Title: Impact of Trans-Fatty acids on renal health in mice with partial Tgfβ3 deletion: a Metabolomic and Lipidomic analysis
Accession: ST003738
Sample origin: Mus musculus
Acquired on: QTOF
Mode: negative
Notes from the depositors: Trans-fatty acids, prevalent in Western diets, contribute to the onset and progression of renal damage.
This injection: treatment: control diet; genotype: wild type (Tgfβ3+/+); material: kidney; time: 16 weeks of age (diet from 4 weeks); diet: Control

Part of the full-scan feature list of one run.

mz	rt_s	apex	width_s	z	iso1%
148.949	1716	1.1e3	6	-	-
542.823	1716	1.1e3	8	-	-
226.966	1718	2.3e3	623	-	-
688.954	1718	1.2e3	358	-	-
166.866	1720	1.4e3	193	-	-
268.897	1721	1.5e3	491	-	-
124.932	1722	1.0e3	23	-	-
87.961	1723	1.1e3	8	-	-
195.948	1723	1.0e3	30	-	-
662.963	1724	1.1e3	77	-	-
91.023	1724	1.1e3	19	-	-
236.928	1725	1.7e3	133	-	-
200.987	1725	1.0e3	26	-	-
371.900	1726	1.2e3	12	-	-
166.921	1726	1.1e3	5	-	-
831.950	1726	1.1e3	36	-	-
607.039	1727	1.5e3	363	-	-
56.944	1727	1.1e3	35	-	-
604.799	1728	1.1e3	13	-	-
386.983	1728	1.0e3	11	-	-
957.967	1730	1.6e3	923	-	-
170.910	1730	1.1e3	24	-	-
754.076	1733	1.4e3	393	-	-
652.081	1734	1.1e3	33	-	-
258.983	1735	1.1e3	102	-	-
276.894	1735	1.1e3	6	-	-
205.985	1736	1.1e3	57	-	-
288.936	1737	3.1e3	524	-	-
814.098	1737	1.6e3	324	-	-
56.964	1737	1.2e3	74	-	-
312.172	1737	1.1e3	54	-	-
602.793	1738	1.4e3	185	-	-
879.087	1739	1.1e3	285	-	-
390.876	1739	1.0e3	30	-	-
219.951	1740	1.8e3	8	-	-
236.947	1740	1.6e3	143	-	-
344.979	1740	1.1e3	45	-	-
354.857	1740	1.0e3	26	-	-
392.884	1741	1.3e3	103	-	-
89.918	1741	1.2e3	26	-	-
239.947	1742	1.1e3	86	-	-
724.952	1742	1.1e3	116	-	-
407.861	1742	1.1e3	15	-	-
129.976	1743	1.2e3	43	-	-
164.837	1744	1.2e3	124	-	-
191.951	1745	3.1e3	273	-	-
815.099	1746	1.1e3	294	-	-
260.864	1746	1.1e3	37	-	-
489.827	1747	1.3e3	106	-	-
276.899	1748	1.4e3	47	-	-
93.035	1748	1.3e3	29	-	-
184.921	1749	1.2e3	49	-	-
556.814	1750	1.3e3	32	-	-
467.915	1750	1.0e3	39	-	-
591.769	1750	1.0e3	49	-	-
233.941	1751	1.4e3	17	-	-
484.823	1753	1.1e3	31	-	-
88.934	1754	1.2e3	59	-	-
297.901	1754	1.1e3	6	-	-
148.948	1755	1.2e3	18	-	-
384.935	1755	1.1e3	107	-	-
121.029	1756	1.2e3	7	-	-
344.979	1756	1.0e3	67	-	-
270.977	1757	1.1e3	22	-	-
363.926	1757	1.0e3	15	-	-
246.936	1757	1.0e3	15	-	-
365.919	1759	1.1e3	10	-	-
323.899	1760	1.1e3	10	-	-
84.939	1760	1.1e3	16	-	-
219.951	1761	1.7e3	7	-	-
116.928	1761	1.1e3	46	-	-
371.900	1761	1.1e3	13	-	-
310.859	1762	1.6e3	606	-	-
56.964	1762	1.1e3	17	-	-
647.791	1762	1.1e3	35	-	-
297.827	1762	1.1e3	29	-	-
89.919	1762	1.0e3	10	-	-
70.999	1763	1.4e3	73	-	-
681.058	1763	1.3e3	338	-	-
301.932	1764	1.7e3	302	-	-
412.893	1764	1.2e3	146	-	-
352.925	1765	1.1e3	71	-	-
376.949	1766	1.2e3	114	-	-
166.923	1766	1.2e3	49	-	-
172.880	1766	1.2e3	9	-	-
337.870	1766	1.1e3	100	-	-
330.895	1766	1.0e3	26	-	-
102.975	1767	3.0e3	42	-	-
181.926	1767	1.4e3	303	-	-
342.844	1767	1.1e3	13	-	-
188.946	1768	1.9e3	20	-	-
208.983	1768	1.2e3	70	-	-
305.911	1768	1.2e3	17	-	-
278.907	1768	1.0e3	49	-	-
170.911	1769	1.1e3	17	-	-
340.984	1771	1.5e3	347	-	-
550.798	1771	1.3e3	539	-	-
542.824	1771	1.2e3	146	-	-
816.095	1771	1.1e3	16	-	-
341.109	1771	1.1e3	66	-	-
726.098	1772	1.3e3	134	-	-
652.080	1773	1.1e3	28	-	-
219.951	1774	1.8e3	8	-	-
255.940	1774	1.3e3	51	-	-
362.943	1774	1.1e3	42	-	-
592.834	1774	1.0e3	17	-	-
219.871	1775	1.2e3	41	-	-
828.095	1775	1.2e3	105	-	-
328.981	1776	1.6e3	147	-	-
117.936	1776	1.3e3	125	-	-
792.951	1776	1.2e3	63	-	-
484.824	1777	1.2e3	13	-	-
61.989	1777	1.1e3	16	-	-
731.050	1778	1.2e3	106	-	-
662.963	1778	1.1e3	36	-	-
323.896	1779	1.2e3	25	-	-
137.873	1779	1.1e3	13	-	-
148.946	1780	1.1e3	24	-	-
102.975	1781	3.0e3	8	-	-
188.936	1781	2.4e3	25	-	-
465.919	1781	1.2e3	281	-	-
297.901	1781	1.1e3	25	-	-
337.206	1781	1.1e3	36	-	-
116.986	1782	1.4e3	88	-	-
523.989	1782	1.3e3	181	-	-
219.951	1783	1.9e3	12	-	-
291.883	1784	1.3e3	35	-	-
800.116	1784	1.0e3	31	-	-
188.934	1785	2.6e3	139	-	-
180.914	1785	2.0e3	7	-	-
956.964	1785	1.2e3	586	-	-
225.915	1786	1.6e3	98	-	-
889.117	1787	1.2e3	196	-	-
328.845	1787	1.0e3	41	-	-
521.991	1788	2.0e3	197	-	-
467.916	1788	1.2e3	49	-	-
154.990	1788	1.2e3	7	-	-
744.049	1788	1.1e3	28	-	-
256.934	1789	1.8e3	297	-	-
275.905	1791	1.7e3	693	-	-
592.834	1792	1.2e3	34	-	-
262.912	1794	1.2e3	30	-	-
297.901	1794	1.1e3	23	-	-
377.947	1794	1.1e3	55	-	-
205.985	1794	1.1e3	25	-	-
299.935	1794	3.3e3	302	-	-
293.878	1796	1.5e3	33	-	-
141.888	1796	1.1e3	63	-	-
319.890	1796	1.1e3	15	-	-
102.975	1797	3.0e3	36	-	-
218.985	1797	1.5e3	466	-	-
96.939	1797	1.2e3	48	-	-
534.019	1798	1.4e3	301	-	-
137.873	1798	1.1e3	20	-	-
248.937	1798	1.0e3	9	-	-
311.961	1799	1.4e3	130	-	-
688.760	1799	1.3e3	507	-	-
356.030	1799	1.1e3	25	-	-
151.894	1799	1.1e3	56	-	-
363.926	1801	1.2e3	95	-	-
444.011	1801	1.2e3	57	-	-
484.825	1803	1.3e3	62	-	-
219.951	1804	1.9e3	19	-	-
878.087	1804	1.5e3	314	-	-
741.081	1804	1.2e3	215	-	-
225.916	1804	1.1e3	10	-	-
1049.933	1804	1.1e3	154	-	-
596.008	1805	1.6e3	291	-	-
201.894	1805	1.2e3	85	-	-
157.931	1805	1.1e3	9	-	-
293.877	1806	1.2e3	9	-	-
278.908	1806	1.1e3	29	-	-
579.808	1806	1.1e3	26	-	-
652.081	1806	1.0e3	50	-	-
370.002	1807	2.7e3	304	-	-
248.937	1808	1.2e3	8	-	-
608.038	1808	1.1e3	68	-	-
239.946	1808	1.1e3	18	-	-
451.969	1809	1.5e3	287	-	-
321.893	1809	1.4e3	210	-	-
776.959	1809	1.1e3	135	-	-
738.765	1809	1.1e3	11	-	-
404.853	1810	1.5e3	43	-	-
56.944	1810	1.2e3	106	-	-
374.955	1811	2.9e3	279	-	-
460.000	1811	1.8e3	277	-	-
233.941	1812	1.2e3	13	-	-
188.947	1813	2.1e3	141	-	-
236.948	1813	1.3e3	12	-	-
439.817	1813	1.0e3	45	-	-
295.991	1814	1.8e3	201	-	-
730.050	1814	1.8e3	299	-	-
804.068	1814	1.7e3	308	-	-
294.883	1814	1.0e3	11	-	-
480.880	1815	1.5e3	394	-	-
194.951	1815	1.0e3	11	-	-
170.871	1816	2.7e3	618	-	-
248.882	1816	1.9e3	450	-	-
116.986	1816	1.5e3	10	-	-
386.983	1817	1.1e3	29	-	-
